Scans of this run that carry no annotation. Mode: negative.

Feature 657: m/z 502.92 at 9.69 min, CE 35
388.98   100
387.95   73
386.98   52
272.98   43
274.97   30
274.00   23
158.98   3

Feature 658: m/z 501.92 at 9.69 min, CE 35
386.94   100
272.99   52
387.97   49
274.07   15
159.00   3

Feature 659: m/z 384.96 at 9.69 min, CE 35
272.99   100
273.95   51

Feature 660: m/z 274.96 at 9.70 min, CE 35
158.95   100
160.93   63
159.95   48
230.88   36
229.97   21
114.97   5
116.98   3
115.99   3
200.94   2

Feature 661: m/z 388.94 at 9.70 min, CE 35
273.97   100
273.02   81
274.96   78

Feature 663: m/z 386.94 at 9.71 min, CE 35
272.98   100
273.95   58

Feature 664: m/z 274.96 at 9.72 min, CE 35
158.95   100
160.92   71
159.95   45
230.95   39
229.98   16
114.97   5
200.99   3
116.98   3

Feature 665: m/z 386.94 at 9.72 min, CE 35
274.01   100
274.93   98
272.99   94

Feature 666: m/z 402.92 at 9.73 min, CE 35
288.91   100
273.04   5

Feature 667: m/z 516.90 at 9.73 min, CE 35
402.91   100
403.89   33
289.05   10
273.09   6
290.00   2

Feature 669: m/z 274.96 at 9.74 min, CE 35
158.92   100
160.91   98
230.98   51
160.07   26
114.91   5
116.94   4
230.33   3
200.89   3

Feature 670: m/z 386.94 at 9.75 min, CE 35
274.96   100
272.98   89
274.00   86

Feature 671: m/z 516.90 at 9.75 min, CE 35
402.95   100
403.92   28
288.98   10
273.03   6
290.00   2

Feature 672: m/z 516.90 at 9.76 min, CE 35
405.00   100
403.99   93
402.96   75
288.98   13
291.07   6
275.04   6
273.11   6
289.96   6
274.04   5

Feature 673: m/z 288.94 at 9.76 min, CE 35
174.90   100
244.91   27
158.89   11

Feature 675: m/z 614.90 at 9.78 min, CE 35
500.81   100
387.01   16
273.03   7
499.00   3

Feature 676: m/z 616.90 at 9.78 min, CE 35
502.88   100
501.92   99
500.84   46
386.98   16
388.98   13
387.99   12
273.04   8
274.02   4
274.97   4

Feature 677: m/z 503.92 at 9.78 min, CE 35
388.96   100
274.99   33
388.07   32
389.99   31
273.00   30
386.97   27
274.02   17
276.05   6
159.04   3

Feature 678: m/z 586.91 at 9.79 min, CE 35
540.93   100
540.25   8
427.10   5
473.03   4

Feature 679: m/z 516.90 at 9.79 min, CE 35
402.94   100
403.93   26
288.99   9
273.02   6
290.00   3

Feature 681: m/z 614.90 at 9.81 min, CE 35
500.82   100
386.99   15
273.06   6
499.05   3

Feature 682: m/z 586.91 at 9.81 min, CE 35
540.80   100
427.01   6
472.95   4

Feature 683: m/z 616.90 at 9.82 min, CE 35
502.88   100
501.96   79
501.08   42
386.96   14
389.06   11
387.98   11
273.00   8
500.33   5
274.05   4
275.07   3

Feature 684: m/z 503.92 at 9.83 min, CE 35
388.99   100
388.22   54
389.93   45
274.97   38
272.99   33
386.97   29
273.99   20
276.06   8
158.96   3

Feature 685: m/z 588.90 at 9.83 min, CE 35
542.83   100
541.83   78
428.94   5
474.95   5
473.93   2

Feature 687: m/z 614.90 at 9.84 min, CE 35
500.80   100
386.92   16
272.96   7
499.06   4

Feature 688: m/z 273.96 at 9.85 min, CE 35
158.92   100
159.90   40
229.93   20
228.93   18
114.87   5

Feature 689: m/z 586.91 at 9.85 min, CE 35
540.82   100
427.09   6
473.06   4

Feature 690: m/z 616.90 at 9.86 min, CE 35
502.01   100
503.00   90
500.87   47
386.94   13
389.07   12
387.96   12
272.97   8
275.11   4
274.05   3

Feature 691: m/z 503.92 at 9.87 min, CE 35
388.99   100
389.93   53
388.02   37
275.01   34
273.01   27
274.00   23
386.96   21
276.08   9
159.05   3

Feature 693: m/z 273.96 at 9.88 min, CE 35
158.93   100
159.89   37
228.92   19
229.99   18
114.98   5

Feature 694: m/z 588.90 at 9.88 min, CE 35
542.87   100
541.84   47
474.93   3
429.08   3
560.78   2

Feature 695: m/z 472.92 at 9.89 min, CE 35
426.96   100

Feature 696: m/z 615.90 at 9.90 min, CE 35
500.88   100
501.87   47
386.96   15
273.02   7
387.98   6
498.98   2

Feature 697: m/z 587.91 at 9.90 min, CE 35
540.84   100
541.90   71
472.88   4
428.06   3
426.98   3
542.92   2

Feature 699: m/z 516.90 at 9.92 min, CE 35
402.89   100
289.05   8
272.99   6

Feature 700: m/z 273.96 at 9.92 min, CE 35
158.94   100
159.90   39
229.90   20
228.93   19
114.95   5

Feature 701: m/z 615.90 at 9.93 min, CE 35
500.87   100
501.89   47
386.96   16
272.99   7
388.00   6
499.10   2

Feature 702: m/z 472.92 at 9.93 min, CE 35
426.99   100

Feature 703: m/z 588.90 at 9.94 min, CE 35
542.90   100
541.84   67
475.01   3
560.77   3
474.04   3
429.09   3
473.12   2

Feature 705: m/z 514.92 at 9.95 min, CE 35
402.86   100
288.95   8
272.99   7

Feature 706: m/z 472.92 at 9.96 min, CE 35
427.03   100

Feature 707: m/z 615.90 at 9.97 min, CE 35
500.87   100
501.86   43
386.89   15
272.97   7
387.92   7
498.95   4

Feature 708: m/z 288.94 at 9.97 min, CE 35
174.88   100
244.92   27
158.96   9

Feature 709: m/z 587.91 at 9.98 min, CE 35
540.85   100
541.82   76
472.97   4
426.96   4
473.95   3
428.15   3

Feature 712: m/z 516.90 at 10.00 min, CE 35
402.85   100
288.96   8
273.05   6
401.00   3

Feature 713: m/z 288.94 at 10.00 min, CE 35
174.90   100
244.88   25
158.92   10

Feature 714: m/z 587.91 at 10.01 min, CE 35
540.85   100
541.84   66
473.86   4
426.99   3
473.13   3
472.46   2

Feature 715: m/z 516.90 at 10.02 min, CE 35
404.89   100
402.93   51
403.92   24
288.94   11
274.99   5
290.96   4
289.92   3
272.91   3
274.00   2

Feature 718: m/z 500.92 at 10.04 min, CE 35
386.84   100
272.98   40
385.05   5
159.01   2

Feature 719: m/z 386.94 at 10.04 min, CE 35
272.92   100
271.04   3

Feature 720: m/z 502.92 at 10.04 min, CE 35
388.93   100
387.91   95
386.93   57
272.97   54
274.00   30
275.02   30
158.90   5

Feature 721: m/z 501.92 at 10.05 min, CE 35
386.97   100
387.91   68
272.98   52
274.02   19
386.35   11
385.02   3
158.98   3

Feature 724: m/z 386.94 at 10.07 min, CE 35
272.94   100
272.28   5
271.11   3

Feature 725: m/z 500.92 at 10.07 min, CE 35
386.94   100
272.94   41
386.24   16
385.00   8

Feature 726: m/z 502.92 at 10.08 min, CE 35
388.98   100
387.96   57
387.01   51
272.98   39
275.04   30
273.98   20
386.03   4
158.88   4

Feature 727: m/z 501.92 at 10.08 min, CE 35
386.90   100
387.92   44
272.98   41
274.06   12
385.01   3
158.92   2

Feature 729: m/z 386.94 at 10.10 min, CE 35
272.88   100
271.06   3

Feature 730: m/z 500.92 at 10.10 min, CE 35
386.94   100
273.05   46
386.23   20
385.02   7
158.90   3

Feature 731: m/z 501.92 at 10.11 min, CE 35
386.97   100
387.94   50
273.00   49
273.98   15
386.31   10
384.99   4
158.93   3

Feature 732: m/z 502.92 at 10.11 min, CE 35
388.91   100
387.95   97
386.91   67
272.97   47
274.00   29
275.03   29
158.98   3
289.01   2

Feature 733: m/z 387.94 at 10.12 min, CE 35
272.97   100
273.95   42
271.01   2

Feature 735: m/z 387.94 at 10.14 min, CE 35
272.95   100
274.03   65
271.04   3

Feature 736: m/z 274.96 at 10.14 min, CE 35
158.93   100
160.94   75
230.93   43
159.93   40
230.05   20
114.95   6
116.96   4
201.03   3
229.14   3
115.94   2

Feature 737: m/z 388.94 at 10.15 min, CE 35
275.06   100
272.97   82
273.99   60

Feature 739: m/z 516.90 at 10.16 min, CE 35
402.98   100
403.97   77
288.99   12
402.36   11
273.01   8
289.99   6
274.03   4
400.99   3

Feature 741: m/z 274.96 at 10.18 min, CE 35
158.89   100
160.91   84
230.90   53
159.96   38
229.93   16
114.92   4
116.98   4
115.90   3
228.88   3
200.96   2

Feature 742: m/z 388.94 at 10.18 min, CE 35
275.02   100
272.96   67
273.98   54

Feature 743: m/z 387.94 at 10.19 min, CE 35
272.97   100
273.97   80
272.26   8
271.07   3
341.18   3

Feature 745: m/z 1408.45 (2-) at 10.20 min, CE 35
1979.71   100
1327.14   46
1317.67   17
1236.74   14
942.97   12
1164.73   12
1237.43   11
1245.88   9
1186.04   9
1104.44   6
1300.39   6
862.31   6
1023.99   4
1083.95   4

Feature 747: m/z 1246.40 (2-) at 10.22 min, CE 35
1164.66   100
1165.32   86
1990.06   55
1074.87   54
1084.24   48
1155.77   40
861.90   33
1002.95   22
1156.49   19
942.93   18
1023.80   14
840.62   13
1845.03   12
914.74   12

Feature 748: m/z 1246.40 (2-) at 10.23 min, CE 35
1165.46   100
1075.27   39
1156.51   26
1084.60   13
1083.71   12
781.36   11
1076.26   9
1725.24   8
1683.44   8
1166.50   8
1520.89   8
700.99   7
1845.21   6
1003.69   5

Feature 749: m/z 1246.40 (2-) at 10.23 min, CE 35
1962.37   100
1165.76   48
1166.43   44
1979.63   39
1084.84   38
1994.91   38
1076.08   35
1156.79   32
944.51   20
1157.54   13
1024.78   12
1003.94   11
1684.71   10
1078.17   10

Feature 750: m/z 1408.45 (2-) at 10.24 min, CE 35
1327.43   100
1246.50   36
1318.25   32
1023.81   18
1156.22   16
1186.18   13
1165.26   10
1237.44   9
1319.02   8
1105.00   8
1266.37   7
1078.57   5
753.56   5
1267.65   4

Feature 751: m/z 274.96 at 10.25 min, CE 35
158.98   100
161.00   86
230.90   58
159.97   24
229.03   9
114.94   6
201.00   6
229.94   6
116.84   4
215.09   2
256.85   2

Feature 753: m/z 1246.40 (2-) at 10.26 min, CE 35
1165.23   100
1156.29   63
1998.86   47
1165.91   35
1969.57   28
1075.16   26
1084.63   26
781.28   20
1024.88   18
943.42   15
1157.32   13
1083.96   11
1024.25   11
923.04   10

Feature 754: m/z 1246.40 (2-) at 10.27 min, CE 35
1164.70   100
1165.39   56
1084.53   36
780.92   35
1156.20   35
1075.14   33
1083.52   22
1562.55   18
1002.85   14
1023.80   14
942.81   13
1076.19   12
1034.03   12
1024.48   12

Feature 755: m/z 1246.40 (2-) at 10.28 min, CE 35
1981.32   100
1165.79   19
1085.10   12
1166.44   9
1156.83   8
1075.46   5
1084.14   5
781.30   4
994.91   3
691.17   3
944.02   2
942.91   2
1003.92   2
1359.31   2

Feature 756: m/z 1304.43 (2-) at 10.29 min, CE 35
1223.33   100
1214.36   88
1142.41   24
1799.35   16
869.30   15
1517.34   14
1133.32   13
1679.45   12
1637.38   12
1193.36   12
1841.43   11
1082.54   11
1355.42   11
1151.10   10

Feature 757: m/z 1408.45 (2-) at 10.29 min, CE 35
1327.28   100
1246.57   59
1237.37   41
1327.95   37
1245.66   29
1318.51   29
1025.07   12
1156.87   11
1165.61   11
1965.09   10
993.36   10
1723.48   9
862.23   9
1845.16   8

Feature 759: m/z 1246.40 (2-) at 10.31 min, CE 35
1164.74   100
1165.37   76
1084.15   33
1155.81   24
1075.23   22
861.97   20
1076.24   14
943.09   13
1156.46   12
1357.16   11
1520.56   11
1196.14   10
780.59   8
1104.55   8

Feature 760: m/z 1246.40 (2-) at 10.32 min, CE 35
1165.50   100
1156.49   39
1075.23   24
1084.51   21
1003.45   16
943.39   10
1024.03   9
1360.23   9
1083.43   8
1024.91   7
1077.25   7
1844.69   6
1520.87   6
945.36   6

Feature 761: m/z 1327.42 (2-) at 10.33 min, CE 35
1979.59   100
1246.41   56
1156.31   13
1237.35   10
1165.81   6
942.64   5
1164.84   4
1075.79   4
1024.92   3
1921.84   3
1920.17   2
1239.33   2
1083.58   2

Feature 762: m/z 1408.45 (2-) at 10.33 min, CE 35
1939.40   100
1327.20   53
1327.85   49
1237.64   34
1318.43   22
1165.32   21
1246.63   16
943.15   14
1297.25   11
1197.10   11
1156.36   11
1985.33   11
1988.75   10
861.76   7

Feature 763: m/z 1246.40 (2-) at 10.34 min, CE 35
1165.92   100
1914.65   67
1085.10   16
1157.44   13
1156.80   12
1024.45   9
1922.73   8
1075.78   8
1003.46   6
1076.51   6
1504.51   5
915.99   5
944.51   4
1666.19   4

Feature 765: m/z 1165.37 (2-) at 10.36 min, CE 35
1986.77   100
1084.07   42
1074.82   35
1083.25   9
994.38   5
1683.39   5
993.44   4
547.38   4
1002.46   4
1358.17   4
1075.91   4
1003.19   4
914.29   4
922.25   4

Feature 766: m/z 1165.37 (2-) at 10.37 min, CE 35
1950.20   100
1084.49   34
1075.38   28
1003.38   12
913.61   8
1238.25   8
994.53   7
1083.69   6
1683.56   6
1002.39   6
1034.17   5
871.22   5
1239.28   4
1076.31   4

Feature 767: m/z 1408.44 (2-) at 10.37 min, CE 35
1326.96   100
1317.77   44
1164.87   35
1155.58   11
1156.36   11
1725.40   10
1885.18   9
1104.93   7
1237.37   7
1845.42   7
1826.99   7
1844.79   7
499.58   6
1872.52   6

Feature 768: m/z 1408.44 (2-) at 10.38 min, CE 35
1327.71   100
1993.25   56
1328.51   50
1024.28   33
1157.06   31
1186.31   24
1319.00   21
871.05   20
1319.69   19
1246.96   18
1115.37   18
1541.48   17
827.21   16
729.18   15

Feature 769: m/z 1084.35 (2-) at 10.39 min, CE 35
1002.72   100
1918.39   79
1520.39   61
993.88   44
1003.44   39
709.34   25
871.22   23
1011.27   21
752.18   20
992.99   20
862.80   19
1938.95   17
913.38   17
943.13   17

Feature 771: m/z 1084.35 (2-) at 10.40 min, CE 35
1994.71   100
1976.39   11
1003.39   11
1980.01   10
1521.55   8
1520.91   7
994.82   7
841.67   5
922.28   4
576.67   4
832.81   4
1400.46   3
1239.51   3
526.41   3

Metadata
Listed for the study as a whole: food metagenome, blank sample
Acquired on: LTQ-FT (Thermo Fisher Scientific)
Sample: food: Bread; organism: food metagenome
Title: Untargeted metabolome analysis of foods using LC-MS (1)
